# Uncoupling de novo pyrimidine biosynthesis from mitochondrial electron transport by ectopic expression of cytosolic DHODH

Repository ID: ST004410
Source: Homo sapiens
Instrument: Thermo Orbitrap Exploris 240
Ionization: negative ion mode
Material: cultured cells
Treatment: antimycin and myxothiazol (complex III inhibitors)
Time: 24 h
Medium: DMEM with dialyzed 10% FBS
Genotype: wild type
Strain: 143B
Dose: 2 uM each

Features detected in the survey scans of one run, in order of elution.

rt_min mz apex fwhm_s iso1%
7.50 329.087 1.5e5 5 -
7.52 127.051 2.0e6 6 -
7.52 152.534 6.8e5 6 -
7.53 328.058 1.8e6 15 15
7.53 308.080 1.4e6 29 -
7.53 272.089 9.4e5 28 -
7.53 241.217 4.0e5 40 -
7.53 76.520 3.8e5 21 -
7.53 306.058 2.3e5 12 -
7.53 404.053 1.8e5 10 -
7.53 434.135 1.6e5 8 -
7.53 326.123 1.5e5 12 -
7.55 635.142 7.5e5 9 -
7.55 283.270 2.0e5 8 -
7.55 576.030 1.8e5 19 -
7.55 490.092 1.8e5 7 -
7.55 90.028 1.3e5 6 -
7.56 493.119 7.0e5 8 -
7.56 116.072 2.4e5 22 -
7.58 313.113 2.1e6 15 18
7.58 321.087 6.7e5 19 -
7.58 181.038 5.3e5 13 -
7.58 347.050 4.4e5 7 -
7.58 356.149 3.8e5 16 -
7.58 157.123 2.5e5 57 -
7.58 475.147 2.2e5 14 -
7.58 116.035 2.0e5 6 -
7.58 183.036 1.6e5 9 -
7.58 143.108 1.4e5 14 -
7.59 228.099 2.6e5 12 -
7.59 270.216 2.0e5 18 -
7.59 349.045 1.6e5 8 -
7.61 808.171 1.6e6 10 32
7.61 146.059 8.7e5 11 -
7.61 61.000 4.3e5 7 -
7.61 96.977 3.9e5 5 -
7.61 185.155 2.2e5 30 -
7.61 109.041 2.2e5 6 -
7.61 296.942 2.0e5 15 -
7.63 319.027 1.2e6 8 -
7.63 167.044 5.8e5 19 -
7.64 98.025 5.9e5 79 -
7.64 226.863 5.0e5 17 -
7.64 508.065 3.6e5 13 -
7.64 295.093 3.5e5 14 -
7.64 199.000 1.8e5 13 -
7.64 147.030 1.5e5 10 -
7.66 540.053 1.8e6 14 20
7.66 95.980 5.9e5 13 -
7.66 170.046 4.7e5 11 -
7.66 213.150 2.9e5 20 -
7.66 809.153 2.6e5 7 -
7.66 73.567 2.4e5 12 -
7.66 256.232 2.0e5 25 -
7.66 348.034 1.7e5 6 -
7.67 76.970 9.9e5 14 -
7.67 314.097 6.1e5 7 -
7.67 110.985 3.2e5 9 -
7.67 172.958 2.8e5 8 -
7.67 112.999 2.1e5 28 -
7.69 328.128 1.1e6 10 16
7.69 306.088 6.2e5 15 -
7.69 96.977 4.2e5 10 -
7.69 146.050 3.7e5 5 -
7.69 845.167 3.2e5 5 -
7.69 257.078 2.2e5 10 -
7.70 131.046 1.5e6 12 -
7.70 146.049 3.6e5 7 -
7.70 116.035 2.2e5 22 -
7.70 170.997 2.1e5 7 -
7.70 113.036 1.9e5 11 -
7.72 305.045 1.9e6 14 -
7.72 218.067 1.1e6 9 -
7.72 121.041 7.6e5 21 -
7.72 194.906 2.2e5 13 -
7.72 273.092 1.8e5 6 -
7.72 237.134 1.6e5 8 -
7.72 173.082 1.1e5 7 -
7.72 63.809 9.4e4 12 -
7.73 254.221 1.5e5 8 -
7.73 187.061 1.2e5 10 -
7.75 490.146 3.6e5 13 -
7.75 288.066 3.6e5 23 -
7.75 308.067 1.3e5 6 -
7.75 199.098 1.2e5 7 -
7.76 78.959 1.4e6 16 -
7.76 168.043 8.2e5 11 -
7.76 511.124 2.6e5 17 -
7.76 672.208 2.0e5 19 -
7.76 314.112 1.9e5 5 -
7.78 304.061 1.5e6 15 13
7.78 199.134 3.1e5 33 -
7.78 341.108 2.4e5 9 -
7.78 184.961 2.4e5 4 -
7.80 89.024 2.0e6 52 -
7.80 489.142 1.7e6 17 -
7.80 101.061 1.3e6 59 -
7.80 152.535 1.1e6 14 -
7.80 82.030 4.2e5 15 -
7.80 121.029 1.8e5 10 -
